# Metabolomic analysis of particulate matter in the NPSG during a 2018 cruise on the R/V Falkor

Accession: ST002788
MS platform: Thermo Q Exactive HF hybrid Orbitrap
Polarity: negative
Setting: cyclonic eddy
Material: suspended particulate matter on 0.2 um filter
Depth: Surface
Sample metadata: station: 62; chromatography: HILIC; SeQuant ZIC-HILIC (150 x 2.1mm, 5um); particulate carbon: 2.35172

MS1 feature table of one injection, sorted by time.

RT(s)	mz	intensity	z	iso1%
465	271.119	1.4e5	-	-
465	172.976	1.3e5	-	-
467	61.027	2.9e5	-	-
468	61.009	1.6e5	-	-
468	80.011	1.5e5	-	-
469	346.872	1.5e5	-	-
469	103.039	1.3e5	-	-
469	191.975	1.2e5	-	-
470	253.093	2.8e5	-	-
470	61.036	2.0e5	-	-
470	192.972	1.2e5	-	-
470	249.098	1.1e5	-	-
470	84.008	1.1e5	-	-
471	222.765	5.6e5	-	-
471	133.984	3.9e5	-	-
471	61.998	1.7e5	-	-
471	226.761	1.3e5	-	-
471	241.108	9.8e4	-	-
473	136.076	1.2e5	-	-
473	256.237	1.1e5	-	-
473	335.172	8.1e4	-	-
474	235.119	8.0e4	-	-
474	217.072	7.6e4	-	-
475	259.732	3.3e5	-	-
475	348.870	1.0e5	-	-
475	117.055	9.2e4	-	-
476	123.901	2.5e5	-	-
476	213.073	9.2e4	-	-
476	219.124	9.1e4	-	-
477	145.050	6.1e5	-	-
477	257.734	3.6e5	-	-
477	157.051	3.2e5	-	-
477	133.051	2.7e5	-	-
477	150.066	2.7e5	-	-
477	147.067	2.6e5	-	-
477	172.062	2.1e5	-	-
477	61.036	1.7e5	-	-
477	261.730	1.5e5	-	-
477	255.736	1.4e5	-	-
477	133.040	1.3e5	-	-
477	166.036	1.3e5	-	-
477	121.040	1.1e5	-	-
477	83.049	1.0e5	-	-
477	165.019	8.2e4	-	-
478	61.001	5.5e5	-	-
478	131.035	3.3e5	-	-
478	93.008	2.1e5	-	-
478	213.784	2.0e5	-	-
478	215.781	1.9e5	-	-
478	90.009	1.9e5	-	-
478	186.078	1.9e5	-	-
478	121.028	1.1e5	-	-
478	202.073	8.3e4	-	-
479	180.812	2.0e5	-	-
479	61.006	1.5e5	-	-
479	284.268	1.3e5	-	-
479	227.129	8.9e4	-	-
479	211.786	1.4e5	-	-
479	137.940	1.1e5	-	-
480	149.994	1.4e5	-	-
480	155.071	1.1e5	-	-
481	178.815	5.3e5	-	-
481	82.029	4.2e5	-	-
481	92.024	4.1e5	-	-
481	68.013	3.7e5	-	-
481	100.039	9.4e4	-	-
482	160.842	5.7e5	-	-
482	162.839	4.3e5	-	-
482	176.817	2.9e5	-	-
482	61.009	1.4e5	-	-
482	171.102	1.0e5	-	-
482	229.108	6.7e4	-	-
483	60.870	4.2e5	-	-
483	74.961	1.4e5	-	-
483	185.154	1.0e5	-	-
483	208.940	9.2e4	-	-
483	133.059	6.5e4	-	-
484	134.894	1.8e5	-	-
484	227.359	1.6e5	-	-
484	210.938	7.0e4	-	-
484	95.957	6.3e4	-	-
485	119.034	1.3e5	-	-
485	263.114	9.7e4	-	-
485	101.023	9.7e4	-	-
485	210.078	5.9e4	-	-
486	135.970	1.5e5	-	-
486	61.037	1.2e5	-	-
488	150.950	3.9e5	-	-
488	60.870	3.3e5	-	-
488	113.060	8.1e4	-	-
488	133.040	8.1e4	-	-
488	213.073	5.8e4	-	-
489	130.040	3.2e5	-	-
489	131.035	2.7e5	-	-
489	65.013	2.6e5	-	-
489	171.831	1.6e5	-	-
489	125.035	1.5e5	-	-
489	162.067	1.5e5	-	-
489	111.055	1.1e5	-	-
489	228.904	9.8e4	-	-
489	218.896	9.4e4	-	-
489	257.103	6.6e4	-	-
489	74.024	6.5e4	-	-
489	138.066	1.5e5	-	-
489	95.024	1.2e5	-	-
489	108.019	9.6e4	-	-
489	101.034	8.9e4	-	-
490	376.867	9.5e4	-	-
490	266.734	9.2e4	-	-
490	284.268	7.7e4	-	-
491	262.739	2.1e5	-	-
491	221.787	1.1e5	-	-
491	61.010	1.0e5	-	-
491	110.933	1.0e5	-	-
491	117.055	8.3e4	-	-
492	167.836	2.7e5	-	-
492	264.737	2.4e5	-	-
492	136.877	1.8e5	-	-
492	138.874	1.6e5	-	-
492	151.950	1.3e5	-	-
492	60.016	1.0e5	-	-
492	71.013	7.2e4	-	-
493	61.027	1.7e5	-	-
493	121.028	9.3e4	-	-
493	137.035	9.2e4	-	-
493	305.125	7.3e4	-	-
494	216.791	4.2e5	-	-
494	154.875	1.6e5	-	-
494	206.075	6.0e4	-	-
495	61.017	5.0e5	-	-
495	152.947	2.1e5	-	-
495	226.907	1.0e5	-	-
495	180.044	8.5e4	-	-
495	146.035	8.2e4	-	-
495	124.998	7.6e4	-	-
495	374.869	7.1e4	-	-
496	178.833	3.8e5	-	-
496	61.017	3.3e5	-	-
496	158.870	7.7e4	-	-
497	169.833	2.9e5	-	-
497	121.051	2.6e5	-	-
497	118.040	2.5e5	-	-
497	171.067	2.4e5	-	-
497	210.931	1.6e5	-	-
497	116.024	8.8e4	-	-
497	166.927	7.9e4	-	-
497	119.024	6.6e4	-	-
498	222.784	2.2e5	-	-
498	156.873	1.6e5	-	-
498	124.051	1.3e5	-	-
498	90.009	1.3e5	-	-
498	94.913	9.4e4	-	-
498	114.019	8.3e4	-	-
498	250.796	7.1e4	-	-
498	217.792	6.7e4	-	-
498	217.072	6.1e4	-	-
499	126.903	2.4e5	-	-
499	346.872	1.2e5	-	-
499	95.957	1.0e5	-	-
499	138.859	8.0e4	-	-
499	256.236	5.5e4	-	-
499	108.936	1.9e5	-	-
500	321.156	5.9e4	-	-
501	61.002	3.7e5	-	-
501	177.837	1.9e5	-	-
501	210.840	1.1e5	-	-
502	284.268	7.9e4	-	-
503	268.762	4.2e5	1	28
503	204.848	3.0e5	-	-
503	314.710	1.3e5	-	-
503	312.712	1.2e5	-	-
503	103.039	7.3e4	-	-
503	213.862	5.3e4	-	-
504	168.916	3.7e5	-	-
504	316.707	9.3e4	-	-
504	170.833	9.3e4	-	-
505	274.754	6.4e4	-	-
506	208.934	2.7e5	-	-
506	266.765	1.7e5	-	-
506	364.682	1.1e5	-	-
506	362.685	9.4e4	-	-
506	205.849	9.1e4	-	-
506	237.124	8.4e4	-	-
506	366.680	8.2e4	-	-
506	166.927	6.4e4	-	-
507	222.815	6.1e5	1	26
507	228.806	4.4e5	-	-
507	61.002	2.4e5	-	-
507	272.757	2.4e5	-	-
508	312.909	3.7e5	-	-
508	225.813	2.8e5	-	-
508	192.874	5.7e4	-	-
508	291.145	5.5e4	-	-
508	152.926	5.4e4	-	-
509	214.859	2.8e5	1	23
509	133.051	2.4e5	-	-
509	144.056	1.7e5	-	-
509	189.880	1.4e5	-	-
509	60.957	1.3e5	-	-
509	172.910	1.2e5	-	-
